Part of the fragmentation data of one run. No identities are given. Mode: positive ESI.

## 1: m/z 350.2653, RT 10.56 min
137.100 | 554; 194.111 | 881; 227.198 | 687; 236.122 | 932; 248.121 | 529; 256.258 | 501; 289.789 | 639; 299.785 | 999; 300.784 | 709; 302.239 | 495

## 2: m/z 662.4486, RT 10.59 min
133.080 | 409; 177.107 | 466; 205.103 | 219; 247.202 | 532; 291.229 | 999; 302.243 | 228; 318.238 | 425; 366.260 | 246; 495.266 | 287; 551.330 | 266

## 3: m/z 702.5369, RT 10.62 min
133.080 | 999; 177.107 | 894; 205.103 | 260; 221.134 | 253; 247.202 | 474; 291.229 | 662; 318.238 | 229; 364.245 | 229; 503.307 | 263; 563.541 | 405

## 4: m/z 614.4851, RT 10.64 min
133.080 | 938; 177.107 | 994; 205.103 | 125; 221.135 | 289; 247.202 | 430; 291.229 | 895; 318.239 | 999; 319.242 | 223; 371.226 | 141; 415.253 | 473

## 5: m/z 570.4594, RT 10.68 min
133.080 | 999; 165.086 | 168; 177.107 | 894; 247.202 | 424; 283.172 | 162; 284.293 | 184; 291.229 | 630; 327.200 | 135; 371.227 | 450; 403.232 | 137

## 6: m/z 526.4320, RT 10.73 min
133.080 | 999; 165.086 | 189; 177.107 | 793; 221.134 | 134; 239.146 | 172; 247.202 | 284; 283.172 | 215; 291.229 | 385; 327.199 | 712; 359.205 | 198

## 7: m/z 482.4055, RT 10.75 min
133.080 | 925; 177.107 | 613; 195.118 | 187; 207.028 | 117; 223.060 | 337; 239.146 | 250; 281.049 | 330; 283.173 | 825; 338.340 | 146; 480.514 | 999

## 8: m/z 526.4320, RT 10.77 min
133.080 | 999; 165.086 | 207; 177.107 | 887; 221.134 | 158; 239.145 | 187; 247.202 | 345; 283.172 | 236; 291.229 | 485; 327.199 | 797; 359.205 | 204

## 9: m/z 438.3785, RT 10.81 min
133.080 | 953; 134.083 | 64; 151.091 | 152; 154.118 | 99; 177.107 | 456; 195.118 | 317; 227.196 | 59; 239.145 | 999; 240.149 | 116; 352.676 | 58

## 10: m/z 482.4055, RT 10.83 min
133.080 | 323; 165.086 | 105; 177.107 | 210; 195.118 | 65; 239.146 | 80; 247.202 | 133; 283.172 | 397; 291.229 | 98; 315.179 | 90; 480.514 | 999

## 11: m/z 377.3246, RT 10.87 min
133.081 | 401; 155.101 | 217; 170.005 | 197; 172.000 | 218; 190.082 | 354; 190.155 | 362; 195.118 | 911; 251.042 | 192; 332.217 | 999; 340.353 | 308

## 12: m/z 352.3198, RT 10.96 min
135.111 | 500; 137.102 | 599; 149.126 | 591; 153.122 | 999; 184.021 | 549; 194.112 | 527; 204.083 | 895; 222.105 | 700; 250.137 | 554; 349.180 | 541

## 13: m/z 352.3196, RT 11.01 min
135.111 | 689; 137.101 | 999; 149.090 | 630; 149.127 | 814; 161.127 | 663; 194.111 | 907; 195.171 | 658; 236.122 | 878; 248.122 | 675; 275.198 | 708

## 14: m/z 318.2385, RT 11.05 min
121.096 | 150; 133.924 | 264; 135.920 | 297; 155.989 | 178; 183.997 | 220; 215.863 | 163; 219.170 | 189; 255.229 | 677; 256.260 | 999; 318.238 | 308

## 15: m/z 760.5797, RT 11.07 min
133.081 | 519; 134.083 | 124; 177.108 | 792; 184.069 | 999; 194.111 | 129; 221.134 | 206; 265.162 | 113; 302.243 | 125; 318.239 | 438; 547.332 | 166

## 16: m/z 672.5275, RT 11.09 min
133.080 | 999; 177.107 | 867; 221.133 | 244; 302.243 | 876; 318.238 | 571; 334.233 | 306; 364.244 | 310; 366.260 | 303; 378.225 | 248; 459.279 | 527

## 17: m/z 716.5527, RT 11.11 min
133.080 | 795; 177.107 | 999; 221.135 | 308; 265.162 | 154; 296.255 | 153; 310.157 | 359; 311.162 | 260; 313.272 | 508; 318.238 | 244; 503.306 | 336

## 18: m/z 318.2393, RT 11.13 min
149.126 | 122; 155.103 | 116; 183.996 | 101; 219.171 | 264; 244.044 | 112; 255.229 | 643; 256.261 | 999; 257.264 | 221; 280.261 | 142; 318.239 | 276

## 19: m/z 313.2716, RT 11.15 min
133.096 | 50; 145.096 | 55; 147.112 | 55; 159.111 | 51; 169.117 | 48; 183.133 | 46; 247.202 | 162; 255.229 | 107; 256.260 | 999; 257.263 | 175

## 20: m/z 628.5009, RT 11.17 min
133.080 | 400; 177.107 | 318; 195.134 | 119; 221.134 | 94; 279.229 | 92; 318.238 | 999; 319.242 | 190; 334.234 | 138; 336.249 | 120; 415.254 | 219

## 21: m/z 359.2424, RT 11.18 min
256.260 | 635; 261.218 | 308; 293.209 | 437; 310.309 | 570; 316.223 | 381; 318.238 | 999; 321.313 | 417; 338.340 | 941; 355.281 | 612; 356.284 | 436

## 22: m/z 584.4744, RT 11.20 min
133.080 | 823; 177.107 | 999; 221.134 | 180; 256.260 | 149; 283.172 | 152; 288.251 | 99; 318.239 | 153; 327.200 | 160; 371.227 | 543; 372.230 | 127

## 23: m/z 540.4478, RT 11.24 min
133.080 | 999; 177.107 | 910; 221.134 | 184; 239.145 | 213; 256.260 | 937; 257.264 | 211; 282.277 | 611; 283.173 | 256; 327.200 | 903; 328.203 | 127

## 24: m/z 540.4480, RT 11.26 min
133.080 | 999; 177.107 | 780; 221.134 | 131; 239.145 | 175; 256.260 | 826; 257.264 | 169; 282.276 | 609; 283.173 | 229; 283.279 | 131; 327.199 | 823

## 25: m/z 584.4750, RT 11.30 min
133.080 | 823; 177.107 | 770; 239.233 | 276; 256.261 | 999; 282.277 | 274; 288.251 | 283; 313.271 | 402; 318.239 | 300; 371.226 | 610; 544.507 | 263

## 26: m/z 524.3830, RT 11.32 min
239.233 | 649; 240.126 | 354; 313.272 | 936; 327.200 | 999; 359.243 | 601; 359.744 | 216; 360.242 | 289; 387.203 | 241; 479.252 | 547; 481.248 | 215

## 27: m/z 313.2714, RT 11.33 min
133.095 | 288; 135.111 | 364; 151.107 | 270; 165.121 | 345; 169.118 | 305; 179.138 | 297; 247.202 | 970; 248.206 | 240; 255.229 | 999; 256.261 | 538

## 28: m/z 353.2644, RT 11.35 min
142.982 | 264; 170.007 | 302; 171.013 | 334; 184.022 | 387; 185.029 | 251; 194.111 | 628; 236.122 | 413; 248.123 | 267; 339.205 | 999; 341.202 | 247

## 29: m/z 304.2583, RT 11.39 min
145.095 | 122; 155.989 | 215; 165.085 | 120; 170.006 | 125; 212.234 | 999; 220.127 | 169; 233.150 | 142; 268.262 | 133; 301.212 | 128; 302.263 | 194

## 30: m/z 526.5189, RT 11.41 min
133.080 | 114; 177.108 | 64; 268.298 | 73; 270.276 | 735; 271.280 | 125; 283.261 | 712; 284.263 | 141; 506.531 | 150; 507.532 | 65; 526.520 | 999

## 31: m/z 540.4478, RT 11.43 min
133.080 | 254; 177.107 | 240; 247.239 | 76; 256.260 | 999; 257.264 | 177; 265.250 | 63; 282.277 | 431; 283.262 | 136; 283.278 | 101; 327.200 | 114

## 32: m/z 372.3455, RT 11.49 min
268.261 | 48; 283.261 | 133; 311.293 | 999; 312.296 | 213; 324.324 | 155; 354.335 | 274; 355.338 | 70; 368.424 | 211; 369.297 | 89; 369.427 | 162

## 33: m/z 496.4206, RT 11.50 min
133.080 | 373; 177.107 | 412; 239.145 | 132; 245.224 | 114; 262.250 | 308; 277.214 | 160; 283.173 | 350; 318.790 | 172; 494.472 | 181; 494.529 | 999

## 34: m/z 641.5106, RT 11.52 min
155.101 | 443; 170.112 | 379; 172.128 | 259; 220.127 | 360; 245.223 | 562; 263.234 | 871; 279.230 | 260; 280.261 | 937; 283.261 | 252; 318.239 | 999

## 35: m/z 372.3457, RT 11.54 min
283.261 | 241; 311.292 | 937; 312.296 | 203; 324.324 | 298; 354.335 | 236; 368.388 | 71; 368.424 | 442; 369.296 | 999; 369.427 | 276; 370.300 | 280

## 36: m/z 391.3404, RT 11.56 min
133.080 | 278; 149.018 | 496; 151.092 | 184; 156.133 | 453; 158.149 | 999; 170.004 | 269; 183.997 | 230; 195.119 | 375; 256.259 | 207; 389.252 | 293

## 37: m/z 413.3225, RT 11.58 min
155.991 | 31; 156.133 | 117; 170.006 | 69; 172.022 | 24; 172.164 | 45; 174.144 | 32; 184.022 | 91; 186.017 | 29; 198.038 | 44; 413.323 | 999

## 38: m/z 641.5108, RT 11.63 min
155.101 | 358; 170.113 | 409; 172.128 | 205; 220.127 | 221; 245.223 | 664; 263.234 | 974; 279.229 | 269; 280.261 | 999; 283.262 | 266; 318.238 | 984

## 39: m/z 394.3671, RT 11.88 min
156.133 | 999; 157.137 | 114; 158.149 | 381; 170.990 | 51; 195.118 | 51; 256.260 | 180; 257.264 | 42; 284.292 | 51; 379.313 | 53; 394.367 | 91

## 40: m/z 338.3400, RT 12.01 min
121.096 | 339; 135.111 | 424; 154.118 | 357; 206.110 | 326; 220.127 | 999; 240.228 | 336; 261.219 | 388; 278.246 | 326; 280.260 | 328; 336.248 | 552

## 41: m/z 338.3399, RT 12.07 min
121.096 | 388; 135.111 | 613; 163.143 | 266; 206.111 | 294; 220.126 | 999; 261.220 | 291; 278.245 | 382; 280.260 | 270; 295.272 | 420; 336.249 | 312

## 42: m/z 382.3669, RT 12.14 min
144.133 | 999; 145.136 | 73; 190.081 | 150; 190.154 | 75; 256.261 | 148; 257.264 | 41; 324.324 | 77; 336.248 | 48; 338.339 | 48; 382.367 | 478

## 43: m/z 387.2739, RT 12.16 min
241.018 | 287; 284.292 | 167; 321.314 | 190; 338.340 | 616; 339.343 | 152; 341.197 | 153; 341.303 | 409; 383.370 | 683; 384.374 | 169; 385.291 | 999

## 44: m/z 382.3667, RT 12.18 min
144.133 | 999; 145.136 | 85; 190.082 | 75; 190.154 | 45; 208.991 | 33; 256.260 | 136; 324.325 | 40; 336.249 | 30; 341.304 | 30; 382.367 | 446

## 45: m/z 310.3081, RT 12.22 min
121.096 | 596; 123.111 | 243; 135.111 | 812; 139.106 | 292; 149.127 | 567; 163.143 | 338; 247.202 | 499; 268.297 | 999; 270.277 | 444; 310.309 | 315

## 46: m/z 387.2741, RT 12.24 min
282.277 | 68; 284.293 | 48; 303.303 | 59; 321.313 | 85; 338.340 | 265; 339.343 | 85; 341.304 | 75; 383.313 | 45; 383.370 | 109; 385.292 | 999

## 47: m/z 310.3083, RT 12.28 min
121.096 | 486; 135.111 | 682; 149.128 | 446; 163.143 | 354; 167.138 | 251; 179.139 | 286; 247.202 | 999; 256.261 | 255; 268.297 | 672; 270.277 | 852

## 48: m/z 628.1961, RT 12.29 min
223.060 | 397; 266.997 | 232; 281.049 | 262; 285.007 | 99; 299.060 | 105; 341.016 | 201; 355.069 | 999; 356.069 | 325; 357.067 | 211; 371.100 | 101

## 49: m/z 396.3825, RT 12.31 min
156.133 | 433; 157.136 | 37; 158.149 | 999; 159.152 | 95; 228.229 | 29; 256.260 | 612; 257.263 | 108; 311.293 | 61; 393.208 | 40; 396.383 | 290

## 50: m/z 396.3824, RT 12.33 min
156.133 | 278; 157.136 | 35; 158.149 | 999; 159.152 | 112; 228.229 | 25; 256.260 | 696; 257.264 | 118; 311.292 | 41; 393.208 | 24; 396.383 | 290

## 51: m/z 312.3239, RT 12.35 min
121.096 | 138; 135.111 | 173; 169.117 | 119; 247.202 | 413; 255.229 | 144; 256.260 | 199; 268.297 | 216; 270.277 | 344; 310.308 | 130; 312.324 | 999

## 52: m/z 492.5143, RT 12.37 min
239.233 | 43; 242.244 | 31; 242.281 | 41; 254.281 | 670; 255.284 | 136; 256.261 | 100; 268.297 | 347; 269.300 | 73; 478.499 | 44; 492.514 | 999

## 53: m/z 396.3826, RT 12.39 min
156.133 | 58; 158.149 | 999; 159.152 | 91; 256.261 | 359; 257.264 | 63; 396.383 | 288

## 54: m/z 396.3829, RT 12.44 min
156.133 | 70; 158.149 | 999; 159.152 | 92; 256.261 | 371; 257.264 | 72; 396.383 | 291

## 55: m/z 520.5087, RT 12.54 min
268.297 | 981; 269.301 | 178; 280.261 | 174; 282.277 | 999; 282.313 | 173; 283.280 | 199; 284.292 | 232; 504.515 | 322; 517.372 | 220; 520.510 | 194

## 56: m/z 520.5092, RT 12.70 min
268.298 | 89; 282.277 | 368; 283.280 | 74; 284.292 | 63; 291.112 | 237; 347.176 | 999; 348.179 | 229; 403.239 | 221; 404.243 | 61; 517.372 | 57

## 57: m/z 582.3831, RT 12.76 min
122.092 | 487; 124.081 | 877; 133.080 | 208; 177.107 | 266; 474.314 | 615; 530.375 | 259; 579.351 | 999; 579.498 | 238; 580.356 | 395; 580.581 | 225

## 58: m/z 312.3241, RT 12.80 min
121.097 | 52; 149.091 | 65; 165.122 | 50; 169.117 | 58; 179.139 | 66; 247.204 | 152; 255.228 | 81; 256.262 | 52; 270.276 | 131; 312.324 | 999

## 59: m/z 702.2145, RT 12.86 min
223.060 | 318; 266.997 | 131; 281.049 | 254; 341.017 | 381; 355.069 | 999; 356.069 | 307; 357.067 | 195; 359.028 | 138; 371.101 | 130; 429.088 | 170

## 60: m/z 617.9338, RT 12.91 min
133.080 | 248; 177.108 | 436; 188.098 | 139; 221.135 | 310; 283.260 | 300; 415.254 | 999; 416.257 | 257; 447.260 | 139; 614.484 | 220; 615.447 | 161

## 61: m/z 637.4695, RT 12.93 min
177.107 | 391; 263.234 | 287; 280.261 | 593; 283.261 | 478; 296.256 | 531; 311.293 | 512; 633.423 | 315; 633.455 | 539; 634.459 | 999; 635.424 | 537

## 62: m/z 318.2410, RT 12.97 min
183.997 | 474; 187.021 | 401; 198.038 | 561; 199.046 | 491; 212.054 | 487; 226.044 | 537; 226.069 | 620; 255.229 | 999; 315.175 | 855; 318.238 | 868

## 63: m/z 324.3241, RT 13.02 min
192.869 | 78; 202.861 | 81; 215.885 | 466; 217.882 | 141; 220.865 | 164; 230.861 | 207; 233.896 | 144; 243.882 | 72; 284.293 | 70; 324.324 | 999

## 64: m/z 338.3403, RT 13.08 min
121.097 | 485; 125.091 | 405; 128.102 | 337; 135.111 | 999; 149.127 | 818; 153.122 | 528; 163.142 | 663; 220.127 | 579; 296.330 | 717; 338.341 | 508

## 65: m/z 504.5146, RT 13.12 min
239.233 | 86; 256.261 | 98; 264.266 | 26; 266.282 | 361; 267.285 | 70; 268.297 | 999; 269.301 | 179; 504.515 | 101

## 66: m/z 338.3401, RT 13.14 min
121.096 | 481; 135.111 | 728; 149.128 | 780; 163.143 | 540; 220.126 | 999; 256.261 | 504; 296.293 | 529; 296.328 | 769; 336.250 | 795; 338.340 | 475

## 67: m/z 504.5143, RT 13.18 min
239.233 | 85; 256.260 | 105; 264.266 | 34; 266.282 | 424; 267.285 | 79; 268.297 | 999; 269.301 | 181; 394.404 | 21; 408.419 | 22; 504.515 | 120

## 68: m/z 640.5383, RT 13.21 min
133.080 | 391; 177.107 | 534; 280.261 | 290; 283.261 | 786; 311.292 | 999; 473.346 | 204; 517.372 | 249; 561.398 | 773; 562.402 | 175; 638.612 | 236

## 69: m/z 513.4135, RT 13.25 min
133.080 | 37; 177.107 | 32; 269.301 | 42; 270.304 | 52; 271.306 | 23; 341.303 | 22; 509.544 | 147; 510.549 | 35; 511.397 | 40; 513.413 | 999

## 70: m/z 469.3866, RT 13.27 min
133.080 | 54; 177.107 | 30; 227.197 | 38; 239.145 | 27; 270.240 | 275; 271.244 | 42; 466.499 | 61; 467.372 | 76; 467.503 | 39; 469.387 | 999

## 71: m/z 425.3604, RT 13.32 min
133.080 | 269; 170.006 | 367; 184.022 | 287; 184.165 | 158; 186.181 | 378; 256.261 | 879; 311.292 | 189; 336.195 | 245; 354.210 | 193; 425.361 | 999

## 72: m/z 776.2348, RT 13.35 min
223.060 | 224; 281.049 | 318; 299.060 | 131; 341.016 | 308; 355.069 | 999; 356.070 | 320; 357.067 | 207; 359.027 | 130; 371.101 | 186; 429.089 | 192

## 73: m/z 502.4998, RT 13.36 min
239.234 | 86; 256.261 | 103; 264.266 | 67; 266.282 | 372; 267.285 | 71; 268.297 | 999; 269.301 | 102; 394.404 | 23; 408.420 | 23; 422.436 | 20

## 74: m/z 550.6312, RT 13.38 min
239.233 | 31; 268.298 | 372; 269.301 | 69; 280.261 | 39; 473.345 | 21; 506.531 | 999; 507.534 | 361; 508.538 | 64; 547.379 | 28; 550.630 | 647

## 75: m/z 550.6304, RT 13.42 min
239.234 | 32; 268.298 | 375; 269.301 | 54; 506.531 | 999; 507.534 | 373; 508.537 | 59; 547.377 | 30; 550.630 | 650

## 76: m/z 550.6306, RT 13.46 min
239.234 | 36; 268.298 | 363; 269.301 | 60; 473.346 | 21; 506.531 | 999; 507.534 | 350; 508.537 | 56; 547.377 | 27; 547.407 | 21; 550.630 | 899

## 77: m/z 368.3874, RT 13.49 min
244.155 | 109; 256.261 | 452; 257.264 | 159; 283.262 | 595; 320.254 | 707; 321.258 | 187; 324.324 | 999; 325.326 | 170; 366.372 | 130; 368.388 | 868

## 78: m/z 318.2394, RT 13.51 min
170.006 | 680; 183.996 | 481; 184.021 | 501; 198.039 | 781; 199.046 | 501; 255.109 | 500; 255.229 | 663; 310.181 | 560; 315.175 | 999; 318.240 | 844

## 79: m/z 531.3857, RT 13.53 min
327.200 | 85; 328.203 | 80; 359.206 | 45; 453.785 | 212; 471.797 | 86; 485.349 | 42; 527.435 | 47; 529.372 | 52; 529.510 | 43; 531.387 | 999

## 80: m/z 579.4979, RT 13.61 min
133.080 | 67; 177.108 | 67; 371.227 | 50; 575.415 | 696; 576.419 | 503; 576.548 | 45; 577.379 | 121; 577.418 | 94; 577.555 | 45; 579.498 | 999

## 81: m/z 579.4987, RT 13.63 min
133.080 | 62; 177.108 | 44; 282.278 | 25; 429.320 | 42; 575.415 | 438; 576.419 | 379; 576.552 | 60; 577.375 | 131; 577.422 | 127; 579.498 | 999

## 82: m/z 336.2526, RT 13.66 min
220.127 | 155; 279.230 | 200; 292.223 | 60; 296.256 | 222; 332.217 | 99; 332.329 | 46; 333.220 | 161; 333.333 | 51; 334.234 | 999; 336.249 | 709

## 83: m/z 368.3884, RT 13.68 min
194.110 | 12; 200.196 | 12; 256.261 | 340; 257.264 | 58; 283.262 | 80; 320.254 | 65; 321.258 | 17; 324.325 | 97; 325.328 | 27; 368.388 | 999

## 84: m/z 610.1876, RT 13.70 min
133.081 | 118; 147.060 | 114; 221.081 | 334; 266.997 | 273; 281.050 | 224; 318.239 | 414; 355.069 | 999; 356.070 | 303; 357.068 | 161; 606.429 | 228

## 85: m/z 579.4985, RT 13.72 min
177.107 | 37; 283.261 | 19; 284.264 | 19; 371.226 | 24; 575.414 | 288; 576.418 | 275; 576.552 | 22; 577.374 | 86; 577.420 | 46; 579.497 | 999

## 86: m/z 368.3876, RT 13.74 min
176.138 | 31; 244.153 | 46; 256.260 | 271; 257.265 | 55; 283.261 | 174; 320.254 | 211; 321.258 | 38; 324.325 | 202; 325.328 | 46; 368.388 | 999

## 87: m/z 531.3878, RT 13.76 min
247.202 | 22; 268.298 | 21; 296.257 | 23; 296.329 | 24; 363.790 | 46; 408.788 | 41; 529.337 | 36; 529.374 | 62; 529.409 | 58; 531.389 | 999

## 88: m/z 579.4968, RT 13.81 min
122.091 | 26; 177.108 | 34; 283.262 | 29; 534.561 | 46; 575.415 | 537; 576.418 | 426; 576.550 | 32; 577.377 | 133; 577.417 | 95; 579.498 | 999

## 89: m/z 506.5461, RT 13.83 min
239.234 | 89; 256.261 | 100; 266.282 | 368; 267.285 | 78; 268.298 | 999; 269.301 | 201; 394.404 | 21; 422.436 | 20; 504.515 | 124

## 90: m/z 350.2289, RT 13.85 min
194.110 | 402; 206.111 | 575; 234.106 | 448; 236.123 | 996; 248.122 | 826; 276.155 | 432; 304.187 | 476; 347.201 | 431; 347.329 | 999; 350.229 | 725

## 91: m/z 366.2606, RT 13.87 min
244.153 | 149; 256.260 | 345; 280.151 | 98; 318.239 | 321; 320.254 | 999; 321.257 | 236; 324.325 | 594; 325.327 | 139; 364.244 | 158; 366.261 | 120

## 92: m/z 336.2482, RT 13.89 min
178.154 | 189; 206.111 | 501; 220.127 | 999; 221.132 | 177; 240.265 | 256; 295.272 | 232; 333.149 | 148; 333.190 | 152; 334.233 | 558; 336.250 | 456

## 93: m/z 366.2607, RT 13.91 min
176.138 | 152; 194.111 | 132; 244.155 | 174; 256.261 | 242; 318.239 | 376; 320.254 | 999; 321.258 | 216; 324.325 | 563; 325.327 | 138; 364.245 | 179

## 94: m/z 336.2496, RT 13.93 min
206.110 | 386; 220.127 | 999; 240.266 | 225; 241.269 | 176; 280.262 | 176; 292.223 | 208; 333.187 | 175; 333.220 | 191; 334.234 | 430; 336.249 | 579

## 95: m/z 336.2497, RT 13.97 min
178.154 | 140; 194.111 | 138; 206.111 | 387; 220.127 | 999; 221.129 | 137; 240.266 | 378; 333.187 | 207; 333.217 | 138; 334.234 | 398; 336.248 | 503

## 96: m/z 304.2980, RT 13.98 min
122.091 | 30; 150.123 | 55; 212.233 | 999; 213.237 | 131; 219.170 | 43; 262.212 | 25; 301.161 | 24; 301.199 | 25; 302.190 | 27; 304.298 | 211

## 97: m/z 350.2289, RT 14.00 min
194.111 | 550; 215.031 | 365; 218.073 | 319; 234.105 | 514; 236.122 | 999; 248.123 | 669; 307.309 | 365; 347.165 | 318; 347.328 | 341; 350.229 | 758

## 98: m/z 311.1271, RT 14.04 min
187.025 | 89; 205.036 | 459; 207.034 | 226; 215.031 | 999; 216.034 | 42; 217.030 | 395; 255.229 | 67; 268.261 | 47; 309.136 | 75; 311.128 | 72

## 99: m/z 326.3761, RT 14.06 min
161.128 | 9; 194.111 | 19; 243.881 | 15; 245.224 | 23; 263.235 | 19; 277.214 | 14; 282.278 | 19; 324.208 | 31; 324.325 | 12; 326.377 | 999

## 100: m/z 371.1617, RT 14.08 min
232.088 | 71; 283.261 | 763; 284.264 | 156; 324.325 | 999; 325.328 | 253; 368.388 | 50; 368.424 | 756; 369.296 | 50; 369.386 | 48; 369.427 | 222

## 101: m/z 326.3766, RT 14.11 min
215.885 | 35; 243.881 | 115; 245.223 | 67; 245.878 | 49; 263.235 | 60; 277.214 | 36; 280.261 | 24; 282.277 | 69; 324.207 | 56; 326.377 | 999

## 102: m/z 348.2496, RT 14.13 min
137.102 | 999; 194.111 | 239; 216.862 | 206; 217.857 | 318; 222.107 | 175; 235.868 | 169; 236.123 | 277; 248.123 | 258; 283.260 | 187; 304.186 | 212

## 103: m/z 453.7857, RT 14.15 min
137.102 | 719; 140.063 | 632; 158.149 | 621; 233.172 | 500; 239.145 | 616; 256.262 | 627; 318.240 | 687; 318.791 | 535; 371.162 | 679; 450.467 | 999

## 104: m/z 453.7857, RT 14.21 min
158.007 | 324; 170.006 | 432; 243.881 | 381; 244.045 | 430; 256.261 | 385; 268.060 | 999; 318.792 | 567; 328.799 | 568; 435.330 | 461; 450.467 | 495

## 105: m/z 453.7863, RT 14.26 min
155.989 | 463; 159.965 | 393; 174.001 | 411; 243.882 | 509; 244.044 | 382; 254.045 | 422; 318.790 | 999; 328.798 | 820; 339.806 | 677; 451.216 | 408

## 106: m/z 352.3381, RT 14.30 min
137.102 | 330; 164.868 | 350; 168.862 | 219; 190.866 | 112; 194.111 | 169; 202.869 | 125; 254.866 | 999; 272.876 | 258; 299.785 | 121; 349.182 | 402

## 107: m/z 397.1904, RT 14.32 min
141.953 | 372; 154.998 | 427; 158.989 | 424; 169.014 | 377; 169.998 | 452; 170.990 | 260; 278.242 | 320; 296.293 | 391; 311.292 | 999; 393.210 | 317

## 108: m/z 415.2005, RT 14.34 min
159.964 | 816; 170.019 | 441; 212.034 | 465; 226.048 | 999; 239.057 | 727; 242.044 | 477; 244.062 | 542; 272.057 | 721; 306.275 | 487; 413.325 | 695

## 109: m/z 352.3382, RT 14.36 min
154.997 | 468; 172.857 | 972; 185.889 | 809; 190.868 | 625; 202.870 | 596; 230.864 | 470; 252.871 | 849; 254.866 | 999; 272.877 | 782; 349.182 | 825

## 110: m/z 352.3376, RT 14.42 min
172.857 | 999; 185.891 | 548; 190.869 | 759; 197.888 | 483; 202.868 | 446; 220.856 | 451; 230.863 | 465; 232.767 | 701; 254.865 | 548; 349.183 | 664

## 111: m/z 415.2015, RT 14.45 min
115.974 | 771; 141.967 | 764; 159.965 | 787; 169.014 | 771; 172.857 | 999; 184.015 | 802; 190.868 | 779; 212.033 | 968; 226.058 | 914; 246.860 | 902

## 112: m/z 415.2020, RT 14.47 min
141.965 | 536; 155.981 | 473; 159.965 | 752; 169.997 | 999; 184.012 | 480; 198.030 | 429; 217.855 | 424; 226.052 | 473; 239.057 | 403; 244.058 | 363

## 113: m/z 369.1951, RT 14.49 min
172.858 | 433; 185.890 | 310; 244.789 | 999; 262.801 | 586; 268.261 | 973; 272.796 | 309; 280.811 | 492; 283.867 | 394; 296.760 | 373; 324.324 | 347

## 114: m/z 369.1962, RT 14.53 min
169.997 | 338; 172.857 | 382; 185.888 | 256; 244.789 | 534; 255.830 | 300; 262.802 | 346; 268.261 | 999; 269.265 | 391; 272.796 | 260; 296.761 | 370

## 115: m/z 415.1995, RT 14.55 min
169.998 | 909; 172.857 | 973; 183.030 | 758; 212.046 | 745; 224.032 | 853; 226.048 | 999; 239.058 | 551; 240.077 | 521; 280.809 | 754; 319.776 | 573

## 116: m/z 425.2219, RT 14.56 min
131.925 | 574; 137.103 | 999; 141.952 | 503; 169.999 | 783; 172.857 | 654; 184.014 | 463; 188.008 | 549; 224.034 | 711; 254.130 | 369; 266.165 | 495

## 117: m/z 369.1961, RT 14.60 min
155.981 | 999; 188.010 | 643; 192.958 | 735; 200.865 | 599; 201.859 | 962; 214.868 | 830; 244.790 | 881; 254.864 | 665; 272.798 | 650; 280.813 | 793

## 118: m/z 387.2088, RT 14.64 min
113.958 | 161; 129.050 | 149; 131.924 | 212; 149.018 | 999; 175.950 | 139; 200.861 | 157; 208.834 | 138; 226.827 | 139; 252.840 | 156; 273.838 | 136

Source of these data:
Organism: Aspergillus fumigatus
Instrument: impact II
Strain: CBS144.89
Medium: AF6
Title: Aspergillus fumigatus CBS144.89 in different media
MassIVE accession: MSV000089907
